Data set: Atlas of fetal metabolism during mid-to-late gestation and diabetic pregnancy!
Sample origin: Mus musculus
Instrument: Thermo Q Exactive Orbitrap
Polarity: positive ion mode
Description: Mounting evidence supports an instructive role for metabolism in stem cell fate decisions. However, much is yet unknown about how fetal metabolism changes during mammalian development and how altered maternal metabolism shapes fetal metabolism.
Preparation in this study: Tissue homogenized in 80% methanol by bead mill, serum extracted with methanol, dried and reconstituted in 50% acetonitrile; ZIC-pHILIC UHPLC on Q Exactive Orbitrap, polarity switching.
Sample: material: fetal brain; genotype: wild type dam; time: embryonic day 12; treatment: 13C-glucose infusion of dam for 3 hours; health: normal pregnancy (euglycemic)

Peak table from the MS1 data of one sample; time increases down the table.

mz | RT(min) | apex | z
170.0416 | 4.93 | 4.5e4 | -
257.0730 | 4.93 | 4.5e4 | -
341.1343 | 4.93 | 4.4e4 | -
194.0217 | 4.93 | 4.0e4 | -
150.1063 | 4.98 | 2.1e5 | -
118.0778 | 4.98 | 1.8e5 | -
136.0421 | 4.98 | 1.2e5 | -
388.1881 | 4.98 | 5.9e4 | -
307.0423 | 4.98 | 5.1e4 | -
102.0551 | 4.98 | 5.0e4 | -
354.1465 | 4.98 | 4.6e4 | -
243.0521 | 5.03 | 1.7e5 | -
146.0596 | 5.03 | 1.7e5 | -
119.0159 | 5.03 | 1.4e5 | -
176.1276 | 5.03 | 1.3e5 | -
229.1538 | 5.03 | 9.1e4 | -
159.0911 | 5.03 | 6.7e4 | -
212.0813 | 5.03 | 6.2e4 | -
106.0499 | 5.03 | 5.3e4 | -
201.0863 | 5.03 | 5.1e4 | -
205.1742 | 5.03 | 4.8e4 | -
405.1967 | 5.03 | 3.6e4 | -
336.1913 | 5.03 | 2.5e4 | -
187.0359 | 5.03 | 1.9e4 | -
224.1848 | 5.03 | 1.8e4 | -
473.1763 | 5.08 | 8.8e4 | 1
144.0802 | 5.08 | 7.9e4 | -
114.0548 | 5.08 | 5.0e4 | -
375.2007 | 5.08 | 3.8e4 | -
237.1952 | 5.08 | 3.4e4 | -
186.1232 | 5.08 | 2.2e4 | -
184.0710 | 5.14 | 1.4e5 | -
132.0651 | 5.14 | 7.1e4 | -
125.0707 | 5.14 | 6.3e4 | -
111.0553 | 5.14 | 6.1e4 | -
308.1589 | 5.14 | 4.2e4 | -
182.0476 | 5.14 | 3.8e4 | -
443.2272 | 5.14 | 3.6e4 | -
205.0651 | 5.14 | 3.6e4 | -
328.2037 | 5.14 | 3.5e4 | -
372.1498 | 5.14 | 3.2e4 | -
456.1015 | 5.14 | 3.0e4 | -
160.0598 | 5.14 | 2.8e4 | -
142.0858 | 5.14 | 2.8e4 | -
207.1584 | 5.14 | 2.8e4 | -
198.1483 | 5.14 | 1.5e4 | -
261.1434 | 5.19 | 2.2e5 | 1
350.1017 | 5.19 | 1.9e5 | 1
164.0912 | 5.19 | 1.1e5 | -
332.1453 | 5.19 | 1.1e5 | -
423.0772 | 5.19 | 8.2e4 | -
245.1598 | 5.19 | 7.0e4 | -
147.0759 | 5.19 | 6.3e4 | -
245.0152 | 5.19 | 5.6e4 | -
382.1987 | 5.19 | 5.1e4 | -
205.0861 | 5.19 | 4.6e4 | -
199.0628 | 5.19 | 4.0e4 | -
432.2359 | 5.19 | 2.8e4 | -
174.1120 | 5.19 | 2.4e4 | -
404.9834 | 5.19 | 1.9e4 | -
221.0913 | 5.19 | 1.9e4 | -
188.1378 | 5.19 | 1.8e4 | -
213.1225 | 5.24 | 2.5e5 | -
405.1404 | 5.24 | 2.3e5 | 1
434.1201 | 5.24 | 1.5e5 | 1
295.1277 | 5.24 | 1.4e5 | 1
218.0779 | 5.24 | 1.4e5 | -
401.0954 | 5.24 | 6.5e4 | -
301.0101 | 5.24 | 4.7e4 | -
162.1119 | 5.24 | 4.3e4 | -
279.0285 | 5.24 | 4.2e4 | -
239.0072 | 5.24 | 3.5e4 | -
406.1799 | 5.24 | 3.3e4 | -
445.0590 | 5.24 | 3.2e4 | -
235.1167 | 5.24 | 3.0e4 | -
371.1561 | 5.24 | 2.7e4 | -
274.1749 | 5.24 | 2.4e4 | -
232.1170 | 5.24 | 2.3e4 | -
138.0718 | 5.24 | 1.9e4 | -
365.2052 | 5.24 | 1.9e4 | -
230.1126 | 5.24 | 1.6e4 | -
315.1476 | 5.24 | 1.4e4 | -
194.0476 | 5.29 | 2.0e5 | 1
304.1142 | 5.29 | 1.4e5 | -
327.0065 | 5.29 | 6.3e4 | -
521.2373 | 5.29 | 5.2e4 | 1
444.1356 | 5.29 | 4.5e4 | -
266.1224 | 5.29 | 4.5e4 | -
342.2007 | 5.29 | 4.4e4 | -
192.0496 | 5.29 | 2.9e4 | -
244.1168 | 5.29 | 2.5e4 | -
420.1954 | 5.29 | 2.3e4 | -
138.0371 | 5.29 | 2.2e4 | -
102.0915 | 5.29 | 2.0e4 | -
249.1078 | 5.29 | 1.8e4 | -
174.0755 | 5.29 | 1.8e4 | -
437.0410 | 5.29 | 1.7e4 | -
301.1481 | 5.29 | 1.6e4 | -
197.0576 | 5.29 | 1.6e4 | -
169.1217 | 5.29 | 1.4e4 | -
